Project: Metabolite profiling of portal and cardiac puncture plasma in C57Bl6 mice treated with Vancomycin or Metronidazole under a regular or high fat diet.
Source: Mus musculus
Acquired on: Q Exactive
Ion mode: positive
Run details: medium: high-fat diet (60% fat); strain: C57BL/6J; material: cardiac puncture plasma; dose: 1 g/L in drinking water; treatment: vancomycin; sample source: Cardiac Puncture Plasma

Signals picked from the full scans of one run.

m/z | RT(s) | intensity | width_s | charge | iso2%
255.942 | 533 | 6.4e5 | 8 | - | -
141.065 | 533 | 4.8e5 | 2 | - | -
248.147 | 534 | 1.1e6 | 6 | - | -
152.946 | 534 | 8.0e5 | 13 | - | -
232.926 | 534 | 2.9e5 | 5 | - | -
160.093 | 534 | 2.1e5 | 3 | - | -
282.902 | 534 | 2.0e5 | 5 | - | -
628.377 | 534 | 1.7e6 | 8 | 2 | -
323.215 | 534 | 1.4e6 | 2 | 1 | -
200.067 | 534 | 9.6e5 | 4 | - | -
99.531 | 534 | 3.4e5 | 1 | - | -
168.008 | 534 | 1.9e5 | 5 | - | -
273.953 | 534 | 5.9e5 | 7 | - | -
345.197 | 534 | 5.8e5 | 2 | - | -
165.119 | 534 | 4.5e5 | 4 | - | -
129.978 | 534 | 4.2e5 | 10 | - | -
125.020 | 534 | 2.9e5 | 3 | - | -
84.959 | 535 | 3.0e6 | 3 | - | -
163.109 | 535 | 2.6e6 | 4 | - | -
214.916 | 535 | 3.6e5 | 6 | - | -
170.957 | 535 | 2.9e5 | 7 | - | -
103.038 | 535 | 2.2e5 | 1 | - | -
102.970 | 535 | 2.0e5 | 2 | - | -
90.525 | 536 | 2.9e5 | 3 | - | -
141.065 | 536 | 9.3e5 | 5 | - | -
102.127 | 536 | 2.5e6 | 1 | - | -
118.064 | 537 | 2.7e5 | 7 | - | -
245.074 | 537 | 3.4e5 | 7 | - | -
185.022 | 538 | 1.4e6 | 13 | - | -
243.181 | 538 | 9.4e5 | 4 | 2 | -
176.163 | 538 | 1.2e6 | 4 | - | -
103.130 | 538 | 2.2e5 | 94 | - | -
309.135 | 538 | 1.9e5 | 4 | 1 | -
102.033 | 539 | 4.9e5 | 5 | - | -
341.288 | 539 | 6.4e5 | 4 | 1 | -
606.365 | 539 | 5.1e5 | 11 | 2 | -
142.026 | 539 | 2.9e5 | 9 | - | -
240.179 | 539 | 2.2e5 | 35 | - | -
173.077 | 540 | 4.3e5 | 6 | - | -
146.979 | 540 | 3.2e5 | 8 | - | -
